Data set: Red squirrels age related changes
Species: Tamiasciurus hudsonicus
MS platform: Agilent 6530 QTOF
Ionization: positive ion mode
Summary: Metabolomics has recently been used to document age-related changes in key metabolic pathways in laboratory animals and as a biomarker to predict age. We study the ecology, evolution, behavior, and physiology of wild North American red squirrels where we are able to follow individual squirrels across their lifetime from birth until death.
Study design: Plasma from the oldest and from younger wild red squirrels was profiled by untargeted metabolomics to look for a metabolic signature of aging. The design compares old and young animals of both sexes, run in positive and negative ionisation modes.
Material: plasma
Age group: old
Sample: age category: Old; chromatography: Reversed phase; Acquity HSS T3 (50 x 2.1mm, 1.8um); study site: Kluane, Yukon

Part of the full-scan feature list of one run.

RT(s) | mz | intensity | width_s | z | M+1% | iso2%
970 | 197.153 | 3.3e3 | 8 | - | - | -
971 | 571.238 | 6.7e3 | 5 | 1 | 32 | -
972 | 281.174 | 6.8e3 | 5 | - | - | -
972 | 143.963 | 6.4e3 | 5 | - | - | -
972 | 249.148 | 4.1e3 | 18 | - | - | -
973 | 451.195 | 3.4e3 | 4 | 1 | 27 | -
974 | 142.966 | 4.8e3 | 416 | - | - | -
975 | 359.231 | 4.7e3 | 4 | 1 | 26 | -
977 | 348.275 | 7.6e3 | 5 | 1 | 26 | -
978 | 143.963 | 5.9e3 | 4 | - | - | -
978 | 369.228 | 3.7e3 | 5 | 1 | 33 | -
978 | 250.178 | 1.4e4 | 7 | - | - | -
982 | 515.298 | 3.6e3 | 5 | 1 | 40 | -
982 | 421.273 | 3.4e3 | 3 | 1 | 44 | -
984 | 347.185 | 7.7e3 | 6 | 1 | 23 | -
984 | 777.696 | 5.3e3 | 5 | 1 | 21 | -
986 | 287.070 | 5.0e3 | 6 | 1 | 15 | -
987 | 384.274 | 7.6e3 | 5 | 1 | 24 | -
988 | 530.305 | 1.3e4 | 5 | 1 | 37 | 12
988 | 291.159 | 4.5e3 | 7 | 1 | 25 | -
988 | 230.096 | 1.8e4 | 5 | 1 | 11 | 7
989 | 526.331 | 4.7e3 | 12 | 1 | 34 | -
989 | 590.309 | 4.5e3 | 5 | 1 | 34 | 29
993 | 142.967 | 5.1e3 | 221 | - | - | -
994 | 376.269 | 3.5e3 | 7 | - | - | -
994 | 299.163 | 1.9e4 | 5 | 1 | 19 | -
995 | 193.122 | 3.8e3 | 6 | - | - | -
999 | 409.164 | 2.3e4 | 5 | 1 | 26 | -
999 | 387.181 | 1.3e4 | 5 | 1 | 24 | -
999 | 404.208 | 7.5e3 | 5 | 1 | 34 | 11
1001 | 143.960 | 6.9e3 | 32 | - | - | -
1001 | 295.156 | 4.6e3 | 10 | 1 | 16 | -
1002 | 223.166 | 8.3e3 | 4 | - | - | -
1002 | 265.177 | 4.0e3 | 5 | - | - | -
1002 | 318.226 | 3.4e3 | 4 | - | - | -
1003 | 301.203 | 9.7e3 | 5 | 1 | 19 | -
1003 | 213.149 | 5.1e3 | 5 | - | - | -
1004 | 195.138 | 1.2e4 | 6 | 1 | 15 | -
1004 | 227.165 | 9.1e3 | 5 | 1 | 17 | -
1004 | 253.143 | 4.8e3 | 6 | - | - | -
1004 | 235.132 | 7.3e3 | 4 | - | - | -
1005 | 271.089 | 4.4e3 | 4 | 1 | 25 | -
1006 | 263.127 | 2.1e4 | 5 | 1 | 15 | -
1006 | 401.247 | 6.0e3 | 5 | - | - | -
1007 | 347.184 | 2.2e4 | 5 | 1 | 20 | -
1007 | 194.118 | 1.3e4 | 5 | - | - | -
1007 | 325.201 | 1.1e4 | 5 | 1 | 21 | -
1007 | 307.190 | 6.1e3 | 5 | 1 | 22 | -
1007 | 277.143 | 5.2e3 | 3 | 1 | 16 | -
1007 | 255.161 | 3.8e3 | 7 | - | - | -
1008 | 201.185 | 5.5e3 | 8 | 1 | 16 | -
1008 | 143.961 | 6.3e3 | 12 | - | - | -
1008 | 251.164 | 4.5e3 | 5 | - | - | -
1008 | 584.356 | 3.9e3 | 8 | 1 | 35 | -
1009 | 552.330 | 4.5e3 | 5 | 1 | 26 | -
1009 | 273.147 | 4.0e3 | 5 | - | - | -
1010 | 197.095 | 5.8e3 | 6 | 1 | 16 | -
1012 | 580.289 | 3.9e3 | 5 | 1 | 44 | -
1013 | 271.132 | 2.0e4 | 5 | 1 | 18 | -
1013 | 279.158 | 2.0e4 | 5 | 1 | 19 | -
1013 | 231.138 | 1.2e4 | 5 | 1 | 18 | -
1013 | 257.174 | 5.8e3 | 4 | - | - | -
1013 | 239.164 | 4.5e3 | 6 | - | - | -
1013 | 235.135 | 3.8e3 | 7 | - | - | -
1013 | 257.116 | 3.6e3 | 7 | 1 | 25 | -
1014 | 281.173 | 6.5e3 | 5 | 1 | 17 | -
1014 | 249.149 | 6.2e3 | 11 | 1 | 20 | -
1015 | 158.009 | 3.3e3 | 95 | - | - | -
1016 | 206.121 | 9.7e3 | 6 | - | - | -
1016 | 228.105 | 4.4e3 | 6 | - | - | -
1017 | 223.167 | 1.0e4 | 5 | - | - | -
1017 | 263.200 | 5.6e3 | 4 | - | - | -
1017 | 285.185 | 4.8e3 | 5 | - | - | -
1017 | 195.137 | 4.1e3 | 10 | 1 | 16 | -
1017 | 348.275 | 4.0e3 | 5 | - | - | -
1018 | 295.226 | 7.4e3 | 5 | - | - | -
1018 | 552.329 | 4.4e3 | 5 | 1 | 30 | -
1018 | 185.102 | 4.3e3 | 7 | - | - | -
1018 | 369.201 | 3.4e3 | 6 | 1 | 22 | -
1018 | 317.212 | 4.3e3 | 6 | 1 | 23 | -
1019 | 526.330 | 6.6e3 | 8 | 1 | 31 | 13
1020 | 225.148 | 3.5e3 | 16 | - | - | -
1021 | 367.174 | 1.8e4 | 5 | 1 | 20 | -
1021 | 169.159 | 6.3e3 | 5 | 1 | 15 | -
1022 | 362.219 | 4.7e3 | 5 | 1 | 36 | -
1022 | 192.074 | 4.0e3 | 5 | 2 | 22 | -
1022 | 327.184 | 3.5e3 | 6 | 1 | 24 | -
1023 | 313.183 | 5.4e3 | 5 | 1 | 24 | -
1023 | 303.231 | 3.4e3 | 6 | 1 | 31 | -
1024 | 174.131 | 4.2e3 | 5 | - | - | -
1025 | 319.227 | 6.4e3 | 5 | 1 | 29 | -
1025 | 301.216 | 5.4e3 | 6 | 1 | 27 | -
1025 | 584.356 | 4.1e3 | 5 | 1 | 30 | 12
1025 | 359.220 | 1.8e4 | 5 | 1 | 25 | 6
1026 | 227.165 | 6.1e3 | 6 | 1 | 20 | -
1026 | 245.174 | 4.2e3 | 5 | - | - | -
1028 | 287.223 | 1.7e4 | 5 | 1 | 21 | -
1028 | 269.211 | 1.0e4 | 4 | 1 | 21 | -
1030 | 548.299 | 3.6e3 | 6 | 1 | 32 | -
1030 | 257.172 | 5.9e3 | 5 | 1 | 20 | -
